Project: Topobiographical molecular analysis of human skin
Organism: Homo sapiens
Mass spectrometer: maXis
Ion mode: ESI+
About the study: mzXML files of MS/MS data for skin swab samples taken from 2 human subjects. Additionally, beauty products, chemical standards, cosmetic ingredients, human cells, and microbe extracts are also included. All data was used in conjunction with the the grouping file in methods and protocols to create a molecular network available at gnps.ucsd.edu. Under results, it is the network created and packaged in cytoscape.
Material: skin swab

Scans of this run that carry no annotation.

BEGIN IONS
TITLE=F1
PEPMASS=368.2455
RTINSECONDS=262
91.056 19
99.043 20
121.064 18
155.029 19
179.105 19
214.146 17
251.198 19
259.210 40
273.184 19
295.216 21
297.171 35
332.114 20
334.242 34
347.712 21
349.196 20
365.135 18
366.138 100
366.223 56
END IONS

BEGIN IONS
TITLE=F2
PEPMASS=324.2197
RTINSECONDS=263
109.103 38
149.103 36
151.071 60
153.096 35
173.097 35
189.113 72
193.163 61
221.188 43
231.173 51
245.215 38
249.186 100
251.183 42
267.192 44
268.188 86
283.106 36
285.282 82
305.134 38
307.190 60
END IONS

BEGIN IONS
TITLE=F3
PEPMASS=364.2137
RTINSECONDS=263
132.069 1
164.077 2
165.072 1
189.122 1
205.192 1
223.124 2
227.128 1
233.283 1
243.104 1
244.103 1
245.184 1
249.066 1
251.138 1
280.157 3
327.226 2
362.203 2
362.413 1
364.209 100
END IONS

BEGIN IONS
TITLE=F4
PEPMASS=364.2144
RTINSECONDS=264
98.022 1
109.051 1
147.110 1
182.127 1
228.121 1
250.181 1
262.147 1
264.053 1
267.190 1
279.211 1
280.151 4
281.115 1
281.160 1
289.173 2
296.160 1
319.758 1
327.312 1
364.209 100
END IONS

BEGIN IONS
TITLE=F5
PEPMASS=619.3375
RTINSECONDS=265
117.056 16
163.064 22
200.046 15
201.006 16
203.051 54
238.223 15
245.058 28
245.140 15
255.230 28
256.235 24
318.192 15
337.234 16
364.187 17
365.108 19
366.109 19
457.278 100
459.255 29
616.326 23
END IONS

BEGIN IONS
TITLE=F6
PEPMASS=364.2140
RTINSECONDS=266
94.076 55
105.031 82
147.118 55
163.075 55
164.044 59
186.007 52
189.092 52
194.076 52
197.043 55
221.165 52
242.099 52
263.165 55
280.151 100
289.180 59
308.219 61
311.882 57
318.185 57
327.237 55
END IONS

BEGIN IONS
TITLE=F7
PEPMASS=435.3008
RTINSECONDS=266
107.083 15
123.124 10
139.110 13
145.056 10
163.065 10
185.153 10
199.166 10
208.796 11
219.210 20
237.221 49
238.225 15
255.232 100
256.237 20
310.125 10
318.142 13
325.268 11
425.152 12
433.228 12
END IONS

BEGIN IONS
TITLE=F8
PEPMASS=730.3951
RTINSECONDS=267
127.039 16
135.028 31
243.049 21
255.228 29
261.060 100
262.063 19
273.241 10
279.070 32
388.211 13
405.102 37
417.102 10
423.114 29
424.112 10
435.116 11
441.124 69
442.127 10
457.272 14
730.387 67
END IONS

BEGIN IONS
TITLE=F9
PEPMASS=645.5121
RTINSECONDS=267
236.237 9
264.231 3
266.246 20
267.252 5
284.257 13
285.257 4
302.268 100
303.272 25
326.232 4
END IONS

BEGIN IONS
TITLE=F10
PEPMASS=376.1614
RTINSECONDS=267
110.103 25
137.101 24
182.035 51
191.039 39
200.045 26
201.007 46
258.047 33
261.029 71
266.031 24
279.037 44
318.147 51
338.269 85
339.268 36
356.280 59
357.291 37
367.151 100
374.262 35
374.290 46
END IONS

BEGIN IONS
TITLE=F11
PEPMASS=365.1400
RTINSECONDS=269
99.078 3
158.079 3
167.071 4
169.058 3
197.082 3
215.180 2
297.167 3
305.159 2
308.066 3
309.205 4
323.285 3
326.239 3
336.210 3
337.236 3
350.145 3
363.212 5
363.307 2
365.136 100
END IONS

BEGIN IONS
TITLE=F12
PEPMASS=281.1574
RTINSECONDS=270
107.049 53
108.053 17
115.053 18
117.070 26
123.043 33
131.082 15
133.066 50
147.080 26
187.112 33
197.061 26
199.074 17
211.076 100
212.080 29
213.092 32
225.091 47
239.105 34
263.145 16
281.155 87
END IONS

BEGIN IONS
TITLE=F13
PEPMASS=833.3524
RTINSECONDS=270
233.026 15
243.054 13
277.175 10
283.035 10
359.061 19
360.068 13
361.052 10
366.228 11
435.108 26
457.270 23
458.282 26
463.110 10
619.331 12
689.332 66
690.332 35
691.331 11
829.362 10
833.341 100
END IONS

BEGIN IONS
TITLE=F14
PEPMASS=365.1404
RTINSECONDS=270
121.033 3
124.077 3
129.027 3
130.050 3
131.091 3
158.081 3
174.077 3
196.126 3
210.112 3
211.110 3
216.161 3
298.161 3
317.136 3
323.084 3
327.232 3
348.254 13
363.243 6
365.137 100
END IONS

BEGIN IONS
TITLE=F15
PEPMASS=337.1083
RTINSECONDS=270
91.055 5
110.054 5
116.988 5
123.087 6
127.070 5
135.066 5
145.099 5
163.029 6
185.113 5
188.106 5
198.091 5
243.081 5
281.132 5
287.115 5
316.704 6
317.292 4
335.212 8
337.104 100
END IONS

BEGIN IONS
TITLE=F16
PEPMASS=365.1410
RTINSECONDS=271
105.072 53
114.060 53
123.083 69
147.077 53
151.110 53
161.098 58
181.090 56
238.956 53
239.104 78
241.181 53
243.102 53
243.143 56
264.231 53
281.177 53
291.189 53
330.811 53
348.248 93
349.257 100
END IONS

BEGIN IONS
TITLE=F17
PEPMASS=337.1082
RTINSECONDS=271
151.073 5
151.112 5
155.086 5
176.140 4
185.140 5
201.122 5
207.099 5
216.129 5
236.128 5
248.013 5
262.127 7
289.102 5
314.176 5
318.913 5
322.788 6
331.136 5
335.219 8
337.104 100
END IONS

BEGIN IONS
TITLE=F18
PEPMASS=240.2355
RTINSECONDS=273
95.086 2
99.045 2
105.033 13
106.039 3
122.109 2
123.085 2
123.117 2
149.136 2
152.114 2
163.075 18
164.075 5
181.173 2
183.178 3
186.180 2
208.102 3
217.121 2
223.110 2
240.233 100
END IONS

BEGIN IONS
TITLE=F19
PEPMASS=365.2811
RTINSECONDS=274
110.072 100
139.044 56
167.071 62
168.038 44
187.145 54
195.058 56
195.094 46
226.105 48
238.256 54
251.211 48
254.227 68
259.107 60
267.154 48
273.223 48
305.148 54
307.267 64
328.147 46
363.211 56
END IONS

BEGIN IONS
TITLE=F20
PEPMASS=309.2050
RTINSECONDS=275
121.099 3
133.100 3
140.101 3
144.081 4
155.108 3
167.022 3
171.107 3
189.029 3
206.079 3
209.193 3
211.075 3
223.131 3
225.106 3
227.065 3
245.153 3
246.203 3
293.232 3
309.203 100
END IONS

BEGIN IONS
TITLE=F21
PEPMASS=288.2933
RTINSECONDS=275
95.088 1
106.086 3
107.087 2
109.097 1
121.101 2
125.095 1
135.120 1
155.106 1
165.127 1
171.101 1
185.119 1
233.190 1
251.201 6
252.205 1
254.247 8
272.257 8
273.263 1
288.289 100
END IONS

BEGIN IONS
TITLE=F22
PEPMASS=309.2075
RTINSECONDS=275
125.093 5
153.093 7
154.077 5
160.060 5
195.177 5
213.102 6
215.093 6
237.986 5
255.174 6
263.178 6
275.204 11
276.203 10
289.177 7
291.187 6
293.210 9
300.050 6
307.187 11
309.204 100
END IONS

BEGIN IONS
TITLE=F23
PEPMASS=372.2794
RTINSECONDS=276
113.095 17
137.133 11
149.131 13
163.148 10
183.138 11
216.123 10
242.171 12
243.208 12
261.222 32
279.231 100
280.233 28
281.236 13
297.244 12
308.260 13
336.252 38
337.255 10
354.262 57
355.264 13
END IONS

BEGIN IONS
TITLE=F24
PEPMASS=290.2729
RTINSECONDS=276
106.086 3
254.247 9
272.257 9
288.289 100
290.269 16
END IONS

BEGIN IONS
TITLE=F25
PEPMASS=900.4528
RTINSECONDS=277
111.045 30
131.091 17
155.069 45
173.083 30
174.088 21
217.105 30
324.172 23
433.208 21
434.210 16
451.215 23
473.204 16
605.267 17
649.310 21
671.278 18
689.295 16
865.413 25
866.409 16
900.446 100
END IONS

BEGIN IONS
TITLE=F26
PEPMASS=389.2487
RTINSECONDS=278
121.038 11
139.048 16
140.054 12
144.026 11
149.025 10
149.131 11
155.061 11
237.146 9
261.034 11
276.176 10
284.110 10
295.229 10
342.165 11
347.156 11
351.218 20
370.299 11
387.279 10
389.244 100
END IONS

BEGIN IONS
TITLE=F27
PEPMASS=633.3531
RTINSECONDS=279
145.051 7
185.042 9
203.049 14
270.248 7
281.271 9
307.187 7
316.279 9
317.288 7
325.154 8
336.221 6
365.097 10
365.130 12
447.265 7
471.289 12
472.288 8
599.398 7
630.358 9
633.348 100
END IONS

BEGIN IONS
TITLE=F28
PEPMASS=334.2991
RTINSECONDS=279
105.034 26
123.047 13
137.095 11
149.059 100
150.060 17
202.079 11
225.110 11
237.217 11
245.146 12
261.216 11
277.072 13
279.235 18
312.196 12
313.133 11
316.285 34
317.291 11
332.328 11
334.296 36
END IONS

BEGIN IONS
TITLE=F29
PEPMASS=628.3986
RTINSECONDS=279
127.040 10
144.100 7
163.060 27
251.238 18
269.248 100
270.249 23
280.262 11
287.261 30
288.264 11
299.271 10
307.196 9
316.285 36
317.286 13
325.115 16
325.160 7
379.396 10
549.885 8
626.349 7
END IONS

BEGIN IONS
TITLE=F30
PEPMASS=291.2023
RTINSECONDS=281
91.056 5
117.080 6
146.073 5
170.992 5
173.128 6
207.171 6
224.094 5
235.211 9
245.188 11
253.137 6
255.179 10
268.133 5
273.187 100
274.190 26
275.178 8
288.289 6
289.179 9
289.292 26
END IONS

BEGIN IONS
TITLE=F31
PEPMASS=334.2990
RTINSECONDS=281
102.055 7
105.034 13
120.065 7
147.104 5
149.059 33
150.058 7
205.161 5
233.226 5
263.238 5
268.263 7
279.198 6
280.262 14
298.275 24
299.275 10
316.284 100
317.286 18
332.307 6
334.294 89
END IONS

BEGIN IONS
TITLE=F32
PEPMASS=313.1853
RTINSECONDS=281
120.081 5
149.058 20
189.111 4
197.192 3
208.093 3
214.210 5
233.184 3
250.253 21
260.238 3
262.253 10
263.238 4
278.245 6
279.196 4
280.263 100
298.273 10
311.222 8
313.181 13
END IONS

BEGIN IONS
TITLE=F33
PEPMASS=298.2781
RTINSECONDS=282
97.113 4
106.064 7
121.085 4
121.102 6
125.132 4
183.099 4
194.104 4
197.192 6
198.192 7
215.218 4
235.069 4
250.250 7
262.252 7
278.247 9
280.264 100
281.266 28
282.269 6
298.274 39
END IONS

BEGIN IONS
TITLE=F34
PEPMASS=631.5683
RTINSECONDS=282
94.067 4
105.064 5
139.098 5
213.126 5
250.251 9
251.245 5
260.236 7
278.239 14
280.186 6
280.263 31
281.265 17
282.262 5
298.271 31
299.275 10
316.284 100
317.288 27
318.293 6
366.148 7
END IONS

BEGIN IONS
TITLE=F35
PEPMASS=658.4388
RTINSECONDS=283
107.075 8
133.083 7
149.061 8
197.191 8
250.256 13
262.253 10
278.245 8
280.260 23
298.272 23
309.152 9
316.285 100
327.222 8
335.210 8
347.191 12
365.130 13
471.465 9
479.238 11
641.425 8
END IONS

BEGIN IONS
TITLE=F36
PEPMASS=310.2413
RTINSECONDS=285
115.053 47
121.101 42
131.049 44
133.063 44
135.116 47
137.060 46
147.047 36
161.062 33
162.066 50
185.095 49
217.194 95
218.197 38
229.086 48
235.071 46
235.206 100
264.233 34
267.101 42
277.120 56
END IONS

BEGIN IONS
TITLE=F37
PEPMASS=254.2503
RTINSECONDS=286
100.084 5
105.033 5
109.102 8
115.071 5
117.091 6
125.098 5
151.110 5
163.074 8
163.116 5
173.152 5
219.208 6
220.202 5
223.202 6
224.234 12
235.090 6
236.229 12
247.137 7
254.248 100
END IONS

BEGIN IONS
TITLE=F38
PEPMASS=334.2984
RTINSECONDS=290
95.085 6
105.034 8
106.037 6
121.099 5
133.083 5
149.060 28
150.066 5
208.105 5
228.112 6
236.112 5
255.232 5
280.267 8
297.239 6
298.271 8
316.284 59
317.289 21
318.304 5
334.296 100
END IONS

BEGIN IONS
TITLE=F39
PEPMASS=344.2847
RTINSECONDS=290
105.033 24
105.066 7
114.102 8
115.086 7
121.103 7
139.997 7
157.040 7
163.075 100
164.079 15
183.170 7
273.190 7
288.177 8
293.213 13
306.118 8
309.201 7
311.217 19
342.172 8
344.280 40
END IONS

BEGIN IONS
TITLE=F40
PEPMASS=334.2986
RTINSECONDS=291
105.036 8
112.072 5
143.106 5
149.060 48
150.063 11
217.203 5
244.269 5
263.235 5
267.115 5
270.278 5
280.265 7
296.136 5
298.277 11
299.279 8
316.284 77
317.287 17
332.317 26
334.294 100
END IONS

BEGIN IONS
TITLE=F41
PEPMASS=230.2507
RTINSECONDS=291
97.029 6
97.066 6
106.032 7
127.076 8
130.975 6
149.055 8
150.068 7
167.037 7
170.083 6
176.155 6
184.119 6
186.843 6
210.083 7
215.139 9
218.118 6
228.267 12
230.247 100
END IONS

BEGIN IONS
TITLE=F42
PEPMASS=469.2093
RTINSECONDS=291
85.010 7
91.056 6
105.071 8
106.073 6
135.084 7
155.108 6
189.115 6
201.007 7
213.073 7
248.956 6
349.141 8
349.178 10
390.086 6
399.294 7
409.186 20
427.259 6
467.316 9
469.204 100
END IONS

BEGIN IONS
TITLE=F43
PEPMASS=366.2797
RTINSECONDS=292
93.044 17
110.072 96
111.070 13
151.073 13
156.075 100
157.071 12
193.085 13
193.127 13
252.157 15
272.104 16
272.977 17
320.268 22
327.150 12
328.240 16
343.166 14
348.262 41
353.239 14
364.222 18
END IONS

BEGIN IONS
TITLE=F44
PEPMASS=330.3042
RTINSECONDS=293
105.034 11
110.060 4
137.137 4
149.059 19
182.033 4
193.196 4
200.048 11
219.009 5
262.251 6
264.267 16
282.280 5
292.264 4
294.279 100
295.283 20
296.294 5
312.289 7
321.175 5
330.303 6
END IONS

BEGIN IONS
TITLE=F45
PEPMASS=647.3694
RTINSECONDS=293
176.116 7
203.049 8
279.032 6
283.259 7
284.265 6
304.284 10
330.298 25
331.292 8
337.105 24
343.181 7
351.180 7
365.138 14
366.138 9
406.205 6
485.301 22
486.310 7
596.384 6
647.364 100
END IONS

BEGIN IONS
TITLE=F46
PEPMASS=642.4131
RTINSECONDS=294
105.033 13
119.083 16
127.038 15
149.059 12
163.059 41
218.019 12
265.253 21
283.263 100
284.264 34
301.271 21
302.279 16
311.226 11
330.302 49
331.191 12
331.303 13
333.205 18
433.205 17
640.347 13
END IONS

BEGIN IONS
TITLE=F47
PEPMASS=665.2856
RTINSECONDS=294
149.056 5
150.070 6
179.070 5
183.100 5
200.998 5
264.910 6
279.032 6
307.117 5
321.209 7
339.222 5
340.225 7
365.135 8
367.175 5
390.966 6
433.115 5
527.280 6
663.331 17
665.277 100
END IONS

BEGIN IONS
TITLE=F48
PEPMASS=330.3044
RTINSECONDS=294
105.032 11
123.070 8
149.060 58
150.063 7
187.147 5
191.041 9
200.041 17
200.193 7
228.237 6
252.208 6
276.273 8
277.215 7
293.213 8
294.279 100
295.213 8
295.285 20
312.289 6
313.296 13
END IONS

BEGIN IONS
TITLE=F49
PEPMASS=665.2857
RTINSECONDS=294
95.089 5
105.031 5
155.069 5
201.001 6
213.068 5
219.015 5
321.217 5
339.220 9
352.108 5
360.651 5
365.137 9
366.156 8
367.188 6
436.234 6
524.785 5
662.405 6
663.329 10
665.276 100
END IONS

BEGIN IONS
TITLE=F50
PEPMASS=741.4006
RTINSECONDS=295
127.041 26
135.028 23
145.052 19
149.078 11
243.055 15
261.060 100
279.072 11
283.263 32
324.133 10
341.114 13
405.101 30
406.101 18
423.113 27
431.763 11
441.124 31
442.116 17
472.238 11
694.591 13
END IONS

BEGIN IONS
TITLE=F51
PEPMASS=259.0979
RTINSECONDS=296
109.101 66
111.116 74
115.058 66
123.085 60
136.119 57
141.094 71
147.115 94
164.080 66
165.077 71
201.184 57
204.171 60
207.133 63
211.208 63
225.140 60
239.150 69
241.227 80
251.078 60
257.251 100
END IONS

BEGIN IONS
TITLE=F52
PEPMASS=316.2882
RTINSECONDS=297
105.034 12
119.085 5
129.095 4
144.929 4
149.058 35
150.064 11
183.135 4
250.247 6
251.211 4
262.253 13
280.263 23
281.267 6
287.161 4
298.107 5
298.274 31
299.270 7
314.309 4
316.284 100
END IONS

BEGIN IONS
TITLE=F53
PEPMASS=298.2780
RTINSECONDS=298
105.031 14
109.102 7
124.121 5
125.098 6
134.148 6
152.116 6
162.928 7
163.006 6
163.075 40
164.078 13
178.127 5
189.160 6
250.258 14
257.250 9
262.251 9
275.259 5
280.263 100
281.264 22
END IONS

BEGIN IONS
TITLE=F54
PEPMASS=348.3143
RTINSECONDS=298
127.105 8
151.095 9
169.099 8
205.104 9
215.123 13
225.056 8
225.107 9
229.146 9
238.216 14
242.204 8
251.201 9
258.099 9
265.149 9
271.173 13
277.218 10
330.296 21
331.317 10
346.196 100
END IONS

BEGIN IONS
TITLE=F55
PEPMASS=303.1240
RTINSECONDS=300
94.074 3
125.100 3
149.135 3
161.128 3
169.061 4
171.104 3
189.166 3
192.997 3
203.183 4
205.082 3
208.027 3
261.236 3
267.160 4
269.150 3
287.202 14
288.206 4
301.142 15
303.120 100
END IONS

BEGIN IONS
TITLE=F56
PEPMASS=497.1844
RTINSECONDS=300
97.027 8
121.037 8
143.082 8
243.149 9
261.118 20
274.093 9
329.109 9
341.198 8
390.962 9
406.718 9
429.254 8
437.333 9
460.358 8
463.332 9
465.298 8
481.326 8
495.304 8
497.177 100
END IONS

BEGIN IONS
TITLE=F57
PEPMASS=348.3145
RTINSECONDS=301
94.064 7
111.077 6
117.069 6
125.096 6
135.080 6
151.096 8
159.118 6
169.040 7
173.096 6
187.112 6
209.185 12
253.074 7
285.163 9
312.219 6
312.285 14
330.303 45
331.304 18
348.311 100
END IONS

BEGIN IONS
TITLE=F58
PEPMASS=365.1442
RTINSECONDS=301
91.055 35
105.068 23
117.041 20
121.090 25
123.043 22
147.118 22
164.077 25
209.185 21
217.197 22
227.191 27
243.100 32
275.202 21
298.110 22
301.174 28
311.227 26
343.682 21
348.250 100
349.259 26
END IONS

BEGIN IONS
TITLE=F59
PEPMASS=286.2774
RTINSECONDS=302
149.127 4
238.252 15
250.250 6
251.198 4
268.263 100
269.266 29
270.275 3
END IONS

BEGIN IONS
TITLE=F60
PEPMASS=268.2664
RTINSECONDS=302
109.102 12
111.119 5
122.098 5
123.082 6
124.077 5
151.112 8
153.071 7
183.135 5
189.045 5
211.137 9
212.224 6
223.196 5
238.251 15
239.270 6
250.252 15
251.198 9
251.248 7
268.264 100
END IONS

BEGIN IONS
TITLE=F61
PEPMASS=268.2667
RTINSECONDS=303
105.058 36
107.087 30
113.093 32
119.083 29
123.111 30
135.119 29
141.126 64
153.125 29
187.144 38
197.135 33
215.084 36
227.020 35
233.194 36
238.250 100
239.259 35
249.186 49
250.254 39
251.202 64
END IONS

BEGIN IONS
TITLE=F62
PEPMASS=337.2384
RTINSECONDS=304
130.066 13
137.130 13
143.073 13
155.105 15
157.018 12
167.124 13
185.137 16
193.094 13
213.128 12
215.063 16
218.109 20
220.102 18
248.110 13
262.240 14
277.215 16
326.697 15
335.217 100
337.234 80
END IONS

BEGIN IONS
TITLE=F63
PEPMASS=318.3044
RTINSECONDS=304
101.953 4
109.109 4
112.127 3
147.903 3
150.062 7
163.072 5
221.248 4
252.264 7
264.272 6
270.271 5
282.281 23
283.280 6
284.284 6
300.288 21
301.290 9
312.215 4
316.319 8
318.300 100
END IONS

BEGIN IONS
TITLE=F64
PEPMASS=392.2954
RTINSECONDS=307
93.040 4
95.059 4
110.071 41
110.108 4
155.847 4
156.075 25
157.078 6
200.094 4
265.117 4
276.170 4
319.314 4
346.281 7
347.181 7
372.319 4
374.274 4
378.343 5
381.265 4
392.290 100
END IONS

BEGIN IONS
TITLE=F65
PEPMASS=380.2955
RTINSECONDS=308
93.045 9
95.088 4
110.072 31
156.077 32
179.062 4
199.020 6
215.063 6
217.133 6
227.059 4
265.078 6
305.131 4
334.287 16
340.699 5
354.680 6
357.189 5
362.279 11
363.279 4
380.291 100
END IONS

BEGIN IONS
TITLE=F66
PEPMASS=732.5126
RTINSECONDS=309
252.266 5
282.280 8
300.287 3
316.320 13
317.319 7
318.299 100
319.302 26
392.235 4
415.209 6
437.195 7
END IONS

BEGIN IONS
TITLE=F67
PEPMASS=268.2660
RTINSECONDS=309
107.053 4
110.974 12
123.079 6
135.081 4
146.068 4
149.063 4
169.048 7
171.108 5
172.104 4
193.158 6
205.064 5
214.073 4
227.081 5
236.092 5
249.184 11
252.274 4
254.098 8
268.263 100
END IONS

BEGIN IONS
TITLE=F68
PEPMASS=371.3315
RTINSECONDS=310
151.113 4
171.102 7
182.117 4
193.160 3
228.126 5
250.180 4
268.190 11
268.263 100
269.267 18
277.216 10
278.222 3
295.228 4
352.245 5
371.327 8
END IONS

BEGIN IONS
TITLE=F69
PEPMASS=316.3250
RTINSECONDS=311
105.034 5
106.048 4
113.097 3
123.118 2
133.060 2
141.834 3
146.956 2
149.060 21
150.060 4
193.202 3
229.201 3
278.212 3
279.229 3
294.213 3
295.220 3
296.237 3
299.210 2
316.320 100
END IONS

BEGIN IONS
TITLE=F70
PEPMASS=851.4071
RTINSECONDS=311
120.088 5
127.036 6
133.099 7
163.079 7
214.003 6
303.023 9
357.125 6
394.714 7
430.912 5
437.193 100
437.277 8
438.195 26
439.207 15
453.138 5
494.223 6
538.355 6
691.890 6
807.998 11
END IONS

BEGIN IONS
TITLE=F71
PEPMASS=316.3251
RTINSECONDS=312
105.033 5
106.084 2
125.091 2
129.070 2
141.089 2
149.060 15
150.062 3
163.078 2
165.126 2
189.040 2
195.130 2
209.190 2
252.255 2
279.232 2
280.236 2
295.090 2
314.172 2
316.320 100
END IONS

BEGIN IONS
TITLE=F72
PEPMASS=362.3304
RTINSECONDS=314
102.055 15
105.033 38
106.038 15
113.087 10
123.078 9
132.083 9
163.075 100
172.146 9
184.116 10
210.117 9
224.097 10
226.087 11
288.288 11
326.307 15
344.311 34
345.320 15
360.347 18
362.327 53
END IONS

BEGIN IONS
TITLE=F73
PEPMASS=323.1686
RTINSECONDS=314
105.068 11
115.054 14
117.077 9
128.067 15
131.049 10
133.064 20
176.082 22
177.090 15
185.093 14
229.112 11
248.116 9
259.169 22
263.117 10
269.116 14
308.298 23
321.109 100
321.206 28
323.165 76
END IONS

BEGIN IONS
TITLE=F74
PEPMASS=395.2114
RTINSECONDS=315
105.034 21
111.045 5
124.044 5
129.054 5
167.040 5
177.090 100
178.095 14
179.097 6
201.111 22
208.107 6
273.168 15
274.177 6
280.109 5
291.155 5
341.242 5
369.197 5
377.199 8
393.273 6
END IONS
